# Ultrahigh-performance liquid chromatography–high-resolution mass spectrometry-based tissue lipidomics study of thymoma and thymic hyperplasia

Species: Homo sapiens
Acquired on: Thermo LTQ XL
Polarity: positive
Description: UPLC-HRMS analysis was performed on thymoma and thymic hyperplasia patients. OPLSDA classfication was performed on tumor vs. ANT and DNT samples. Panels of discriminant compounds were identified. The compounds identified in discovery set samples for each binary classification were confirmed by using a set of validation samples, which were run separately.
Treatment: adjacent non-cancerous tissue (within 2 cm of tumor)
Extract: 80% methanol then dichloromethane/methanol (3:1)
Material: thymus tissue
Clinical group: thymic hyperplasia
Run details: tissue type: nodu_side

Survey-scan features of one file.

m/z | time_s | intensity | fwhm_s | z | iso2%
198.749 | 356 | 6.8e3 | 13 | - | -
429.203 | 356 | 4.9e3 | 9 | - | -
541.263 | 356 | 4.3e3 | 7 | 3 | -
965.699 | 356 | 3.9e3 | 7 | - | -
618.051 | 356 | 3.7e3 | 8 | - | -
102.129 | 356 | 3.6e3 | 8 | - | -
541.443 | 356 | 3.6e3 | 12 | - | -
540.258 | 356 | 3.6e3 | 11 | 2 | -
684.200 | 356 | 3.0e3 | 39 | - | -
541.314 | 356 | 2.8e3 | 5 | 3 | -
135.135 | 357 | 1.3e4 | 13 | - | -
196.863 | 357 | 1.2e4 | 30 | - | -
540.793 | 357 | 4.9e3 | 7 | - | -
540.895 | 357 | 3.8e3 | 8 | - | -
541.738 | 357 | 3.4e3 | 10 | - | -
241.428 | 357 | 2.9e3 | 8 | - | -
540.573 | 358 | 3.2e4 | 10 | 1 | 17
541.567 | 358 | 1.3e4 | 7 | 1 | -
540.465 | 358 | 1.3e4 | 14 | 1 | -
540.441 | 358 | 1.1e4 | 8 | 1 | -
540.631 | 358 | 1.1e4 | 9 | 1 | -
283.741 | 358 | 1.0e4 | 15 | - | -
540.393 | 358 | 7.3e3 | 6 | 3 | -
198.751 | 358 | 5.6e3 | 9 | - | -
540.403 | 358 | 5.3e3 | 13 | 3 | -
540.360 | 358 | 5.2e3 | 9 | - | -
541.611 | 358 | 5.1e3 | 6 | - | -
198.754 | 358 | 4.1e3 | 7 | - | -
540.818 | 358 | 3.9e3 | 9 | 2 | -
566.548 | 359 | 1.8e4 | 18 | 1 | -
540.645 | 359 | 8.5e3 | 5 | - | -
541.492 | 359 | 7.6e3 | 12 | 2 | -
540.432 | 359 | 6.1e3 | 13 | - | -
768.550 | 359 | 4.5e3 | 12 | - | -
540.556 | 360 | 3.8e4 | 6 | - | -
540.580 | 360 | 1.8e4 | 13 | - | -
540.600 | 360 | 1.3e4 | 8 | - | -
196.866 | 361 | 9.0e3 | 7 | - | -
539.174 | 362 | 4.9e3 | 5 | - | -
540.593 | 363 | 5.3e3 | 5 | - | -
758.218 | 363 | 3.6e3 | 16 | - | -
536.151 | 364 | 2.5e4 | 11 | - | -
536.179 | 364 | 2.0e4 | 18 | - | -
536.193 | 364 | 1.4e4 | 6 | 1 | 36
536.133 | 364 | 1.1e4 | 10 | 1 | -
536.202 | 364 | 7.9e3 | 12 | 1 | -
537.194 | 364 | 6.7e3 | 6 | - | -
536.124 | 364 | 6.7e3 | 9 | 1 | 37
537.125 | 364 | 3.6e3 | 9 | - | -
541.155 | 365 | 7.0e3 | 17 | - | -
273.493 | 365 | 5.5e3 | 15 | - | -
541.167 | 365 | 3.3e3 | 20 | - | -
719.566 | 366 | 6.2e3 | 9 | 1 | -
134.043 | 366 | 4.9e3 | 13 | - | -
1192.798 | 366 | 4.4e3 | 9 | 1 | -
318.942 | 366 | 3.0e3 | 24 | - | -
133.104 | 366 | 2.9e3 | 36 | - | -
537.179 | 367 | 1.4e4 | 11 | 1 | -
196.859 | 367 | 7.5e3 | 5 | - | -
115.122 | 368 | 5.9e4 | 13 | - | -
564.194 | 368 | 4.7e4 | 13 | 1 | 17
540.158 | 368 | 4.2e4 | 10 | - | -
536.221 | 368 | 4.0e3 | 13 | - | -
536.215 | 368 | 3.4e3 | 17 | - | -
536.236 | 368 | 3.2e3 | 7 | - | -
537.208 | 368 | 3.1e3 | 11 | - | -
536.266 | 368 | 3.0e3 | 7 | - | -
283.299 | 369 | 6.7e3 | 9 | 1 | -
631.493 | 369 | 3.0e3 | 6 | - | -
240.268 | 370 | 2.7e4 | 9 | 1 | -
241.252 | 370 | 6.8e3 | 9 | - | -
537.148 | 370 | 6.8e3 | 7 | - | -
744.256 | 370 | 4.7e3 | 9 | 1 | -
592.563 | 370 | 3.4e3 | 12 | - | -
166.086 | 371 | 2.9e3 | 102 | - | -
744.550 | 373 | 1.0e4 | 13 | 1 | -
740.519 | 373 | 7.2e3 | 10 | 1 | -
808.582 | 374 | 3.9e4 | 10 | 1 | 10
660.637 | 374 | 1.4e4 | 81 | - | -
266.284 | 374 | 3.8e3 | 8 | - | -
1194.815 | 375 | 6.5e4 | 8 | 1 | 27
544.454 | 375 | 1.9e4 | 33 | 1 | -
572.486 | 375 | 1.5e4 | 10 | 1 | -
135.874 | 375 | 5.4e3 | 6 | - | -
517.427 | 376 | 3.8e3 | 52 | - | -
878.616 | 376 | 3.5e3 | 10 | 1 | -
518.454 | 376 | 2.8e3 | 38 | - | -
145.169 | 378 | 6.9e4 | 8 | - | -
656.579 | 378 | 3.0e3 | 19 | - | -
760.198 | 379 | 2.2e4 | 10 | 1 | 38
718.579 | 379 | 1.2e4 | 10 | 1 | 14
273.493 | 379 | 3.7e3 | 8 | - | -
686.553 | 379 | 3.4e3 | 47 | - | -
788.228 | 380 | 3.9e3 | 11 | 1 | 42
1024.674 | 380 | 3.3e3 | 9 | 1 | -
576.547 | 381 | 1.5e4 | 9 | 1 | -
175.163 | 381 | 4.7e3 | 41 | - | -
556.527 | 381 | 4.0e3 | 9 | - | -
656.616 | 381 | 2.9e3 | 14 | 1 | -
115.122 | 382 | 5.8e4 | 5 | - | -
